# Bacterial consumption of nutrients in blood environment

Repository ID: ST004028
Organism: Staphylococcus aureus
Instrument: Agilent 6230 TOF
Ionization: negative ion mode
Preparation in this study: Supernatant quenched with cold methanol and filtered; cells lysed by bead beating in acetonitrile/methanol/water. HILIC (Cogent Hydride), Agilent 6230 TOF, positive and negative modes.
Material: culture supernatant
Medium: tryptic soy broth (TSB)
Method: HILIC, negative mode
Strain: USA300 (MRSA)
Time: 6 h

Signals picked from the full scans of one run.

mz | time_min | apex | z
495.299 | 4.23 | 3.0e4 | 1
511.266 | 4.23 | 1.7e4 | -
421.190 | 4.23 | 1.5e4 | -
397.170 | 4.23 | 1.5e4 | -
173.054 | 4.23 | 9.4e3 | -
319.116 | 4.23 | 9.0e3 | -
737.448 | 4.23 | 8.5e3 | -
456.109 | 4.23 | 6.9e3 | -
562.288 | 4.23 | 5.6e3 | -
571.496 | 4.24 | 4.6e4 | -
388.197 | 4.24 | 2.4e4 | -
509.248 | 4.24 | 2.0e4 | -
507.247 | 4.24 | 2.0e4 | -
166.017 | 4.24 | 1.7e4 | -
406.194 | 4.24 | 1.7e4 | -
541.254 | 4.24 | 1.7e4 | -
602.288 | 4.24 | 1.7e4 | -
459.317 | 4.24 | 1.0e4 | -
235.101 | 4.24 | 1.0e4 | -
459.231 | 4.24 | 1.0e4 | -
487.232 | 4.24 | 9.2e3 | -
272.077 | 4.24 | 8.9e3 | -
538.222 | 4.24 | 8.7e3 | -
154.971 | 4.24 | 8.2e3 | -
164.014 | 4.24 | 7.7e3 | -
174.989 | 4.24 | 7.0e3 | -
588.314 | 4.24 | 6.7e3 | -
408.186 | 4.26 | 4.9e4 | -
485.256 | 4.26 | 4.0e4 | -
471.275 | 4.26 | 3.1e4 | -
92.927 | 4.26 | 2.5e4 | -
209.030 | 4.26 | 1.9e4 | -
391.210 | 4.26 | 1.7e4 | -
317.102 | 4.26 | 1.3e4 | -
275.098 | 4.26 | 1.2e4 | -
547.227 | 4.26 | 1.2e4 | -
427.210 | 4.26 | 1.1e4 | -
575.327 | 4.26 | 1.0e4 | -
594.290 | 4.26 | 9.7e3 | -
458.193 | 4.26 | 9.7e3 | -
333.150 | 4.26 | 8.9e3 | -
219.040 | 4.26 | 8.3e3 | -
587.271 | 4.26 | 8.2e3 | -
210.070 | 4.26 | 8.2e3 | -
863.434 | 4.26 | 8.1e3 | 1
194.929 | 4.26 | 8.1e3 | -
746.409 | 4.26 | 7.6e3 | -
751.440 | 4.26 | 6.8e3 | -
268.900 | 4.26 | 6.5e3 | -
608.298 | 4.26 | 6.2e3 | -
506.242 | 4.26 | 5.9e3 | -
206.055 | 4.28 | 3.1e4 | 1
263.996 | 4.28 | 2.7e4 | -
230.157 | 4.28 | 2.4e4 | -
540.253 | 4.28 | 2.2e4 | -
331.162 | 4.28 | 1.9e4 | -
481.239 | 4.28 | 1.6e4 | -
486.242 | 4.28 | 1.5e4 | -
466.140 | 4.28 | 1.5e4 | -
290.121 | 4.28 | 9.1e3 | -
211.030 | 4.28 | 8.6e3 | -
192.938 | 4.28 | 8.5e3 | -
736.455 | 4.28 | 8.2e3 | -
121.943 | 4.28 | 7.6e3 | -
280.098 | 4.28 | 7.3e3 | -
375.202 | 4.28 | 6.2e3 | -
656.298 | 4.28 | 6.1e3 | -
204.971 | 4.28 | 5.9e3 | -
139.013 | 4.29 | 1.4e4 | -
328.191 | 4.29 | 1.4e4 | -
548.284 | 4.29 | 7.9e3 | -
399.162 | 4.29 | 6.8e3 | -
449.249 | 4.31 | 4.6e4 | 1
444.177 | 4.31 | 3.0e4 | -
315.110 | 4.31 | 2.7e4 | -
390.155 | 4.31 | 2.1e4 | -
315.150 | 4.31 | 2.0e4 | -
302.084 | 4.31 | 2.0e4 | -
416.165 | 4.31 | 1.9e4 | -
119.946 | 4.31 | 1.8e4 | -
413.192 | 4.31 | 1.7e4 | -
318.110 | 4.31 | 1.6e4 | -
430.163 | 4.31 | 1.6e4 | -
511.289 | 4.31 | 1.4e4 | -
175.981 | 4.31 | 1.2e4 | -
218.040 | 4.31 | 1.2e4 | -
220.069 | 4.31 | 1.2e4 | -
534.292 | 4.31 | 1.0e4 | -
483.194 | 4.31 | 1.0e4 | -
210.074 | 4.31 | 9.7e3 | -
291.100 | 4.31 | 8.9e3 | -
468.217 | 4.31 | 8.7e3 | -
530.235 | 4.31 | 8.6e3 | -
468.138 | 4.31 | 8.4e3 | -
423.190 | 4.31 | 8.3e3 | -
128.034 | 4.31 | 8.2e3 | -
588.321 | 4.31 | 7.9e3 | -
585.245 | 4.31 | 7.5e3 | -
510.244 | 4.31 | 7.2e3 | -
592.292 | 4.31 | 7.2e3 | -
286.947 | 4.31 | 6.8e3 | -
181.018 | 4.31 | 6.4e3 | -
492.222 | 4.31 | 6.4e3 | -
474.187 | 4.31 | 5.9e3 | -
560.286 | 4.31 | 5.8e3 | -
654.312 | 4.31 | 5.8e3 | -
611.296 | 4.31 | 5.7e3 | -
538.357 | 4.33 | 3.2e4 | -
402.158 | 4.33 | 2.3e4 | -
398.165 | 4.33 | 2.1e4 | -
572.499 | 4.33 | 2.0e4 | -
146.963 | 4.33 | 1.7e4 | -
94.924 | 4.33 | 1.4e4 | -
409.187 | 4.33 | 1.4e4 | -
427.202 | 4.33 | 1.3e4 | -
624.305 | 4.33 | 1.2e4 | 1
308.101 | 4.33 | 1.1e4 | -
711.331 | 4.33 | 1.0e4 | -
460.172 | 4.33 | 9.9e3 | -
438.212 | 4.33 | 9.1e3 | -
459.221 | 4.33 | 9.0e3 | -
515.231 | 4.33 | 8.7e3 | -
321.116 | 4.33 | 8.5e3 | -
431.181 | 4.33 | 8.0e3 | -
498.289 | 4.33 | 7.2e3 | -
564.314 | 4.33 | 7.0e3 | -
652.335 | 4.33 | 6.9e3 | -
242.096 | 4.33 | 6.7e3 | -
572.305 | 4.33 | 6.4e3 | -
306.123 | 4.33 | 5.9e3 | -
549.253 | 4.33 | 5.8e3 | -
116.927 | 4.34 | 3.3e4 | -
202.045 | 4.34 | 1.3e4 | -
539.353 | 4.34 | 1.2e4 | -
197.962 | 4.34 | 1.1e4 | -
232.056 | 4.34 | 7.6e3 | -
677.544 | 4.34 | 7.3e3 | -
241.046 | 4.34 | 7.2e3 | -
192.031 | 4.36 | 4.9e4 | -
130.956 | 4.36 | 3.9e4 | -
208.970 | 4.36 | 3.7e4 | -
178.026 | 4.36 | 3.0e4 | -
381.191 | 4.36 | 2.5e4 | -
372.150 | 4.36 | 2.2e4 | -
301.125 | 4.36 | 2.1e4 | -
649.512 | 4.36 | 1.6e4 | 1
170.943 | 4.36 | 1.6e4 | -
252.117 | 4.36 | 1.6e4 | -
422.189 | 4.36 | 1.5e4 | -
273.088 | 4.36 | 1.4e4 | -
573.316 | 4.36 | 1.3e4 | -
166.062 | 4.36 | 1.1e4 | -
466.252 | 4.36 | 1.0e4 | -
361.106 | 4.36 | 1.0e4 | -
180.024 | 4.36 | 1.0e4 | -
278.136 | 4.36 | 9.7e3 | -
589.317 | 4.36 | 8.5e3 | -
519.227 | 4.36 | 7.9e3 | -
452.245 | 4.36 | 5.9e3 | -
200.046 | 4.38 | 3.8e4 | -
271.084 | 4.38 | 3.5e4 | -
208.933 | 4.38 | 3.4e4 | -
437.229 | 4.38 | 3.3e4 | -
428.190 | 4.38 | 3.0e4 | -
330.169 | 4.38 | 2.9e4 | -
306.024 | 4.38 | 2.7e4 | -
531.242 | 4.38 | 2.6e4 | 1
142.049 | 4.38 | 2.2e4 | -
374.204 | 4.38 | 2.1e4 | -
164.070 | 4.38 | 2.0e4 | -
407.174 | 4.38 | 1.9e4 | -
256.044 | 4.38 | 1.9e4 | -
318.115 | 4.38 | 1.7e4 | -
456.207 | 4.38 | 1.6e4 | -
363.177 | 4.38 | 1.6e4 | -
360.179 | 4.38 | 1.6e4 | -
285.085 | 4.38 | 1.4e4 | -
497.298 | 4.38 | 1.4e4 | -
480.259 | 4.38 | 1.4e4 | -
311.111 | 4.38 | 1.3e4 | -
316.140 | 4.38 | 1.3e4 | -
491.254 | 4.38 | 1.1e4 | -
472.277 | 4.38 | 9.6e3 | -
264.995 | 4.38 | 8.5e3 | -
316.044 | 4.38 | 7.9e3 | -
606.300 | 4.38 | 7.6e3 | -
347.131 | 4.38 | 6.8e3 | -
399.256 | 4.38 | 6.5e3 | -
172.941 | 4.38 | 6.2e3 | -
253.112 | 4.39 | 4.0e4 | -
296.107 | 4.39 | 3.2e4 | -
319.117 | 4.39 | 2.3e4 | -
255.025 | 4.39 | 2.3e4 | -
448.218 | 4.39 | 1.6e4 | -
303.151 | 4.39 | 1.5e4 | -
263.101 | 4.39 | 1.3e4 | -
430.231 | 4.39 | 1.2e4 | -
103.001 | 4.39 | 8.5e3 | -
542.298 | 4.39 | 7.4e3 | -
177.064 | 4.39 | 7.1e3 | -
